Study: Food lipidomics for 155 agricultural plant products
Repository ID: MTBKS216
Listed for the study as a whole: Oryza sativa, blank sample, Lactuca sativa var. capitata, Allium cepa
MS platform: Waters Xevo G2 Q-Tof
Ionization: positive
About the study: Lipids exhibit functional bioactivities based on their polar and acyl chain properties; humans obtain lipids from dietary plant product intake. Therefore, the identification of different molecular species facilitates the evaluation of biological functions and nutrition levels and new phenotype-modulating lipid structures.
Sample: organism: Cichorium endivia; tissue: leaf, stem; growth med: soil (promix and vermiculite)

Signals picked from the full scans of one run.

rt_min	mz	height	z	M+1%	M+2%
3.16	565.410	3.8e2	-	-	-
3.16	771.515	3.3e2	-	-	-
3.18	425.360	1.5e3	-	-	-
3.18	848.574	1.4e3	-	-	-
3.18	149.934	1.2e3	-	-	-
3.18	611.466	7.0e2	-	-	-
3.18	800.575	4.8e2	-	-	-
3.18	770.529	4.8e2	-	-	-
3.18	758.540	3.0e2	-	-	-
3.20	801.557	1.5e3	-	-	-
3.20	842.584	8.7e2	-	-	-
3.20	582.404	7.9e2	-	-	-
3.20	753.520	6.6e2	1	59	-
3.20	872.551	4.5e2	-	-	-
3.23	471.368	1.1e3	-	-	-
3.23	595.463	7.9e2	-	-	-
3.23	844.559	5.8e2	-	-	-
3.23	421.793	4.5e2	-	-	-
3.23	783.539	4.2e2	-	-	-
3.23	804.536	3.2e2	-	-	-
3.24	430.801	9.3e2	-	-	-
3.24	147.933	8.9e2	-	-	-
3.24	712.501	4.7e2	-	-	-
3.24	819.540	3.2e2	-	-	-
3.24	423.301	3.2e2	-	-	-
3.26	339.266	1.2e3	-	-	-
3.26	392.779	7.7e2	-	-	-
3.26	804.527	4.9e2	-	-	-
3.26	754.493	4.6e2	-	-	-
3.26	142.029	4.1e2	-	-	-
3.26	530.434	3.8e2	-	-	-
3.28	828.590	1.5e3	-	-	-
3.28	753.501	7.0e2	-	-	-
3.29	774.557	1.0e3	-	-	-
3.29	190.957	8.3e2	-	-	-
3.29	167.040	5.9e2	-	-	-
3.29	429.796	4.9e2	-	-	-
3.29	188.952	4.0e2	-	-	-
3.31	809.515	8.4e2	-	-	-
3.31	816.541	7.8e2	-	-	-
3.31	852.600	7.3e2	-	-	-
3.31	773.533	6.1e2	-	-	-
3.31	791.570	5.9e2	-	-	-
3.31	566.404	5.8e2	-	-	-
3.31	816.578	4.4e2	-	-	-
3.31	817.571	4.3e2	-	-	-
3.31	751.522	4.1e2	-	-	-
3.31	759.560	3.5e2	-	-	-
3.33	810.579	1.4e3	-	-	-
3.33	818.544	1.2e3	-	-	-
3.33	409.382	7.9e2	-	-	-
3.33	439.359	6.6e2	-	-	-
3.35	404.777	1.4e3	2	59	-
3.35	826.563	9.9e2	-	-	-
3.35	545.456	4.1e2	-	-	-
3.35	188.963	3.7e2	-	-	-
3.37	811.566	1.1e3	-	-	-
3.37	147.932	1.0e3	-	-	-
3.37	798.561	9.1e2	-	-	-
3.37	188.959	7.6e2	-	-	-
3.37	783.567	5.8e2	-	-	-
3.37	777.549	4.9e2	-	-	-
3.37	170.130	4.1e2	-	-	-
3.37	759.494	3.0e2	-	-	-
3.40	714.508	1.0e3	-	-	-
3.40	543.443	7.2e2	-	-	-
3.40	824.601	6.8e2	-	-	-
3.40	786.516	5.2e2	-	-	-
3.40	822.580	4.7e2	-	-	-
3.44	400.341	5.7e2	-	-	-
3.46	471.364	1.5e3	-	-	-
3.46	742.540	8.7e2	-	-	-
3.53	785.552	9.8e2	-	-	-
3.60	752.525	1.4e3	1	66	-
3.60	188.956	3.9e2	-	-	-
3.63	824.539	4.1e2	-	-	-
3.74	1464.010	1.6e3	-	-	-
3.78	190.958	4.1e2	-	-	-
3.81	1560.085	1.2e3	-	-	-
3.81	864.574	1.2e3	-	-	-
3.88	1464.069	1.5e3	-	-	-
4.00	1463.042	1.6e3	-	-	-
4.00	1527.093	1.3e3	-	-	-
4.00	1431.039	1.0e3	-	-	-
4.00	787.560	7.5e2	-	-	-
4.07	1458.078	7.7e2	-	-	-
4.14	792.571	1.3e3	-	-	-
4.17	851.598	8.6e2	-	-	-
4.17	1486.085	8.5e2	-	-	-
4.17	850.584	8.2e2	-	-	-
4.17	818.630	7.3e2	-	-	-
4.21	184.074	1.3e3	-	-	-
4.28	1528.135	1.6e3	-	-	-
4.28	1450.075	7.7e2	-	-	-
4.28	826.596	5.1e2	-	-	-
4.31	748.590	9.6e2	-	-	-
4.31	188.958	5.2e2	-	-	-
4.35	392.777	7.9e2	-	-	-
4.35	170.130	5.3e2	-	-	-
4.35	793.557	4.1e2	-	-	-
4.39	170.124	5.1e2	-	-	-
4.42	606.511	5.7e2	-	-	-
4.42	764.594	5.7e2	-	-	-
4.42	338.272	3.2e2	-	-	-
4.46	885.505	5.6e2	-	-	-
4.49	988.694	1.5e3	-	-	-
4.49	840.620	9.1e2	-	-	-
4.49	553.437	5.6e2	-	-	-
4.53	453.470	6.3e2	-	-	-
4.53	840.641	5.8e2	-	-	-
4.53	761.392	5.6e2	-	-	-
4.53	868.656	4.8e2	-	-	-
4.53	184.075	3.2e2	-	-	-
4.56	818.636	1.3e3	1	43	-
4.56	792.572	3.4e2	-	-	-
4.59	844.658	9.8e2	-	-	-
4.59	391.287	7.4e2	-	-	-
4.59	814.547	5.4e2	-	-	-
4.59	809.597	4.7e2	-	-	-
4.59	706.541	4.5e2	-	-	-
4.59	188.961	3.8e2	-	-	-
4.62	746.577	9.6e2	-	-	-
4.62	1504.128	8.3e2	-	-	-
4.62	995.647	5.8e2	-	-	-
4.62	808.598	5.6e2	-	-	-
4.64	188.957	8.4e2	-	-	-
4.64	845.637	6.2e2	-	-	-
4.64	712.515	4.0e2	-	-	-
4.64	735.587	3.4e2	-	-	-
4.66	779.569	8.9e2	-	-	-
4.66	735.555	5.5e2	-	-	-
4.66	946.570	5.0e2	-	-	-
4.66	1531.157	4.9e2	-	-	-
4.66	949.556	3.5e2	-	-	-
4.68	147.931	1.0e3	-	-	-
4.68	888.514	1.0e3	-	-	-
4.71	886.555	1.5e3	1	31	-
4.71	190.957	6.2e2	-	-	-
4.71	467.440	5.5e2	-	-	-
4.74	885.556	1.5e3	-	-	-
4.74	621.548	1.1e3	-	-	-
4.74	690.510	9.7e2	-	-	-
4.74	771.580	6.7e2	-	-	-
4.78	906.525	1.6e3	-	-	-
4.78	805.582	9.2e2	-	-	-
4.82	622.542	9.3e2	-	-	-
4.82	575.487	6.2e2	-	-	-
4.82	716.503	5.2e2	-	-	-
4.84	551.419	1.1e3	-	-	-
4.84	676.589	9.1e2	-	-	-
4.84	839.638	7.2e2	-	-	-
4.84	843.690	6.5e2	-	-	-
4.84	933.587	4.5e2	-	-	-
4.87	569.449	1.0e3	-	-	-
4.87	446.371	9.3e2	-	-	-
4.87	552.432	6.2e2	-	-	-
4.87	655.479	5.1e2	-	-	-
4.87	742.538	4.3e2	-	-	-
4.87	550.422	4.1e2	-	-	-
4.87	553.445	4.0e2	-	-	-
4.87	884.554	3.8e2	-	-	-
4.87	713.497	3.0e2	-	-	-
4.90	391.281	1.2e3	-	-	-
4.90	567.422	6.7e2	-	-	-
4.90	952.592	4.5e2	-	-	-
4.90	901.552	4.2e2	1	86	-
4.90	760.502	3.5e2	-	-	-
4.90	798.650	3.2e2	-	-	-
4.90	717.515	3.0e2	-	-	-
4.92	746.563	1.1e3	-	-	-
4.92	896.678	1.0e3	-	-	-
4.92	714.533	5.0e2	-	-	-
4.92	688.484	4.0e2	-	-	-
4.92	597.454	3.8e2	-	-	-
4.92	1359.924	3.7e2	-	-	-
4.92	915.512	3.5e2	-	-	-
4.94	690.502	1.0e3	-	-	-
4.94	887.578	9.2e2	-	-	-
4.94	842.598	7.1e2	-	-	-
4.94	584.511	7.0e2	-	-	-
4.94	716.529	6.6e2	-	-	-
4.94	951.605	5.8e2	-	-	-
4.94	747.603	4.3e2	-	-	-
4.96	714.499	9.8e2	-	-	-
4.96	889.528	8.8e2	-	-	-
4.96	481.494	6.0e2	-	-	-
4.96	661.555	5.1e2	-	-	-
4.96	773.598	5.0e2	-	-	-
4.97	549.489	9.0e2	-	-	-
4.97	949.559	6.2e2	-	-	-
4.97	998.721	5.5e2	-	-	-
4.97	660.552	5.2e2	-	-	-
4.98	886.567	8.7e2	-	-	-
4.98	763.612	6.2e2	-	-	-
4.98	550.486	5.1e2	-	-	-
4.98	601.429	4.3e2	-	-	-
4.98	167.033	3.0e2	-	-	-
5.00	534.458	8.6e2	-	-	-
5.00	149.021	7.1e2	-	-	-
5.00	484.471	4.9e2	-	-	-
